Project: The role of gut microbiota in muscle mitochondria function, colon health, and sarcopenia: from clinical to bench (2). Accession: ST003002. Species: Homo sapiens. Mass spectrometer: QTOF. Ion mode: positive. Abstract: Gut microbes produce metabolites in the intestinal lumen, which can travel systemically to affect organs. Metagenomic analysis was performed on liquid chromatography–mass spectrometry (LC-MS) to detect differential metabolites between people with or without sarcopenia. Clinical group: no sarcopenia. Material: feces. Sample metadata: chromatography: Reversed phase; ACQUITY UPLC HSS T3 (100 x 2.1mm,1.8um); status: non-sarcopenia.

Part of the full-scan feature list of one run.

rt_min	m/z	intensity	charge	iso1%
7.58	768.537	1.6e3	1	39
7.65	819.514	4.9e3	1	45
7.65	408.310	1.9e3	1	24
7.66	803.544	1.7e5	1	45
7.66	391.285	9.5e4	1	16
7.66	413.267	2.4e4	1	18
7.66	798.587	2.3e4	1	38
7.66	888.520	1.6e4	1	41
7.66	373.274	1.3e4	1	18
7.66	355.263	5.2e3	1	22
7.66	429.240	4.0e3	1	21
7.70	827.469	1.5e3	-	-
7.72	437.194	3.2e4	1	17
7.73	415.212	1.3e5	1	17
7.73	432.239	7.7e4	1	16
7.73	453.168	1.1e4	1	19
7.73	119.085	7.3e3	1	9
7.73	851.395	3.4e3	1	44
7.73	281.138	2.6e3	1	18
7.73	135.081	2.1e3	-	-
7.73	460.269	1.5e3	1	29
7.76	547.327	1.4e3	1	38
7.79	799.510	3.9e3	1	45
7.79	406.295	2.8e3	1	32
7.79	411.250	2.0e3	1	23
7.79	466.352	1.6e3	1	25
7.83	180.978	1.5e3	-	-
7.92	185.115	2.3e3	-	-
7.92	209.154	1.4e3	-	-
7.94	87.044	2.2e3	-	-
7.96	415.212	9.3e3	1	20
7.96	437.193	5.4e3	1	19
8.00	440.277	4.1e3	1	20
8.10	415.211	6.9e3	1	22
8.10	437.193	5.0e3	1	20
8.11	227.125	4.4e3	-	-
8.15	440.277	9.4e3	1	19
8.15	462.258	2.6e3	1	23
8.18	330.337	7.5e3	1	21
8.22	374.363	4.3e3	1	18
8.26	892.550	3.3e3	1	36
8.26	500.259	1.9e3	-	-
8.27	865.531	2.6e3	1	41
8.30	807.576	3.1e5	1	45
8.30	785.594	3.0e5	1	48
8.30	357.280	4.0e4	1	17
8.30	431.256	1.2e4	1	21
8.30	823.546	1.0e4	1	43
8.30	767.580	3.5e3	1	49
8.30	410.326	1.5e3	1	27
8.30	415.282	1.0e4	1	21
8.34	537.303	8.4e3	1	22
8.34	413.266	5.9e3	1	21
8.34	805.557	3.5e3	1	47
8.35	408.311	5.2e3	1	21
8.35	429.239	1.8e3	1	28
8.35	553.276	1.7e3	1	24
8.35	852.624	3.5e3	1	69
8.36	420.341	1.0e4	1	34
8.36	438.352	4.8e3	1	42
8.36	419.334	4.2e3	-	-
8.36	875.694	3.7e3	1	88
8.36	460.333	2.5e3	1	47
8.40	468.368	4.9e3	1	24
8.42	98.975	6.2e3	-	-
8.45	297.242	1.6e3	-	-
8.49	918.700	1.9e3	1	55
8.50	468.368	6.5e3	1	21
8.50	140.002	1.6e3	-	-
8.53	415.211	1.7e3	1	31
8.55	180.978	1.4e3	-	-
8.62	319.224	1.5e3	-	-
8.64	223.170	2.3e4	1	11
8.67	444.368	2.8e3	1	24
8.69	454.293	1.2e4	1	15
8.69	476.275	3.3e3	1	19
8.72	400.342	3.1e3	1	22
8.91	303.232	2.6e3	1	28
8.93	515.334	1.4e3	1	34
9.01	87.044	2.0e3	-	-
9.01	367.284	1.4e3	1	23
9.04	581.275	3.4e3	1	37
9.06	597.375	2.9e3	1	34
9.06	427.357	2.1e3	1	23
9.09	618.427	3.2e3	1	37
9.16	227.126	4.3e3	-	-
9.22	185.115	2.6e3	-	-
9.24	443.352	4.3e3	1	26
9.25	452.373	2.2e3	1	30
9.25	425.341	1.9e3	-	-
9.26	501.355	1.1e4	1	24
9.27	397.293	1.1e4	1	18
9.35	510.355	2.1e3	1	27
9.39	497.324	4.9e3	1	25
9.39	618.427	2.1e3	1	35
9.45	353.269	2.2e4	1	16
9.45	375.251	1.9e4	1	15
9.45	335.258	8.1e3	1	21
9.45	317.247	1.4e3	-	-
9.51	501.355	1.5e3	1	33
9.51	443.352	1.4e3	1	28
9.71	428.374	8.9e3	-	-
9.72	511.233	1.5e3	1	29
9.74	399.288	5.0e4	1	16
9.74	359.295	1.1e4	1	20
9.74	775.583	3.1e3	1	44
9.74	415.261	3.0e3	1	24
9.74	857.498	1.9e3	1	63
9.77	897.489	1.5e3	1	46
9.77	429.319	2.4e3	1	19
9.80	429.377	2.0e3	1	16
9.80	227.125	1.5e3	-	-
9.83	639.386	3.2e3	1	31
9.84	645.503	1.5e3	1	42
9.85	283.263	1.2e4	1	15
9.85	323.256	7.9e3	1	17
9.85	445.162	1.6e3	1	34
9.85	705.435	1.5e3	-	-
9.85	265.253	1.4e3	-	-
9.88	553.280	2.1e3	-	-
9.92	454.389	5.3e3	1	25
9.92	457.292	3.1e3	1	22
9.92	433.331	2.2e3	1	39
9.92	417.299	1.4e3	1	28
9.92	324.290	2.7e3	1	18
9.95	227.125	3.7e3	-	-
9.97	553.280	4.5e3	1	32
9.97	185.115	2.2e3	-	-
10.03	87.044	1.5e3	-	-
10.07	790.550	2.0e3	1	37
10.08	321.240	2.4e3	1	22
10.08	556.441	1.7e3	1	35
10.09	746.525	3.4e3	1	34
10.12	702.499	6.6e3	1	28
10.12	707.453	1.8e3	1	33
10.13	663.428	2.9e3	1	23
10.14	658.473	1.1e4	1	27
10.14	512.415	2.4e3	1	24
10.16	614.447	1.2e4	1	21
10.16	619.402	3.5e3	1	23
10.16	468.389	2.1e3	1	25
10.18	570.421	7.8e3	1	26
10.18	575.376	2.3e3	1	25
10.18	424.363	1.9e3	1	23
10.19	441.372	2.4e3	1	28
10.20	526.394	1.5e3	1	24
10.22	501.355	3.0e3	1	29
10.22	618.427	2.4e3	1	43
10.26	419.279	3.2e3	1	28
10.35	441.297	3.8e3	1	22
10.36	436.342	1.7e3	1	27
10.36	639.262	2.6e3	1	33
10.38	433.331	8.8e3	1	22
10.39	441.261	7.1e3	1	21
10.39	404.291	3.3e3	1	28
10.39	403.284	2.9e3	-	-
10.39	300.290	2.1e3	1	23
10.46	618.427	2.6e3	-	-
10.46	537.249	3.7e3	1	27
10.47	550.257	3.7e3	1	45
10.51	639.263	1.7e3	1	34
10.57	383.363	1.4e3	1	28
10.59	595.290	2.2e3	1	30
10.62	658.509	1.6e3	-	-
10.64	618.427	4.4e3	1	50
10.64	614.483	2.6e3	1	32
10.65	570.457	3.8e3	1	30
10.68	479.276	1.9e3	1	23
10.71	526.431	5.3e3	1	25
10.71	443.334	3.1e3	-	-
10.74	482.405	5.6e3	1	22
10.74	487.360	1.9e3	-	-
10.76	438.379	4.9e3	1	25
10.77	538.386	2.9e3	1	29
10.77	394.352	2.7e3	1	20
10.77	399.308	1.6e3	1	29
10.78	367.285	9.0e3	1	18
10.78	349.273	3.4e3	1	21
10.78	389.266	2.8e3	1	20
10.81	417.299	1.6e3	1	23
10.84	256.263	1.4e3	-	-
10.85	551.264	2.8e3	1	37
10.88	600.417	2.7e4	1	29
10.89	599.409	2.7e3	-	-
10.94	531.273	1.7e3	1	34
10.98	654.331	2.6e3	1	28
11.03	600.417	1.3e4	1	30
11.04	282.279	6.4e3	1	16
11.04	679.417	2.4e3	1	36
11.04	599.409	1.5e3	-	-
11.08	567.297	5.1e4	1	25
11.11	459.347	1.5e3	1	30
11.12	369.298	4.5e3	1	18
11.13	730.530	1.9e3	1	32
11.13	584.473	1.6e3	-	-
11.15	686.504	2.5e3	1	30
11.16	642.478	2.3e3	1	30
11.17	563.265	1.1e4	1	32
11.19	496.421	2.1e3	-	-
11.20	297.279	3.5e3	1	21
